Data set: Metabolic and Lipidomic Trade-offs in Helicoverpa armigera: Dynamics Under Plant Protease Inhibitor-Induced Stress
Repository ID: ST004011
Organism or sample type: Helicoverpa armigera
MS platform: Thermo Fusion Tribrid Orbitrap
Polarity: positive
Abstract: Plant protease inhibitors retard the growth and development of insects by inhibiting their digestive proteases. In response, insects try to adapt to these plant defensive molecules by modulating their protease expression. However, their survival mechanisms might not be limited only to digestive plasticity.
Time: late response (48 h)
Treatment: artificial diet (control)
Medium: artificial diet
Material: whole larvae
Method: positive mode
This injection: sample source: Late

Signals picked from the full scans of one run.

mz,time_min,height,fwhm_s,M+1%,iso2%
465.1437,12.60,7.5e4,11,-,-
829.6558,12.63,1.7e5,9,-,-
780.5897,12.65,9.4e5,18,51,13
656.6190,12.65,1.8e5,9,-,-
788.5622,12.68,1.0e6,20,44,9
624.5932,12.68,7.8e5,14,-,-
625.5970,12.68,6.2e5,9,-,-
197.1560,12.68,5.1e5,20,21,-
761.6191,12.68,4.3e5,12,-,-
606.5830,12.68,4.2e5,11,60,-
782.0925,12.68,4.2e5,18,-,-
926.7445,12.68,4.1e5,18,-,-
795.2251,12.68,3.6e5,18,-,-
666.5678,12.68,3.2e5,9,-,-
630.5585,12.68,3.1e5,22,-,-
668.6195,12.68,2.7e5,16,-,-
765.6103,12.68,2.6e5,20,-,-
588.5724,12.68,2.5e5,14,-,-
197.4065,12.68,2.3e5,22,-,-
1121.3697,12.68,2.2e5,12,-,-
934.7192,12.68,2.1e5,22,-,-
526.4319,12.68,2.0e5,23,-,-
622.5780,12.68,1.7e5,33,-,-
591.5354,12.68,1.5e5,12,-,-
636.5931,12.68,1.4e5,14,-,-
735.6304,12.68,1.3e5,12,-,-
277.2164,12.68,1.2e5,27,-,-
197.1530,12.71,8.0e5,18,14,-
790.6566,12.71,7.8e5,11,51,-
634.5750,12.71,4.1e5,14,40,-
197.4036,12.71,3.7e5,18,-,-
464.1436,12.71,3.6e5,209,-,-
822.5982,12.71,3.4e5,37,-,-
797.5871,12.71,3.1e5,12,-,-
646.5749,12.71,2.2e5,14,-,-
838.6208,12.71,2.2e5,29,-,-
826.6350,12.71,1.9e5,34,72,-
202.0778,12.71,1.7e5,20,-,-
295.2270,12.71,1.3e5,31,-,-
626.5728,12.74,9.9e5,12,63,-
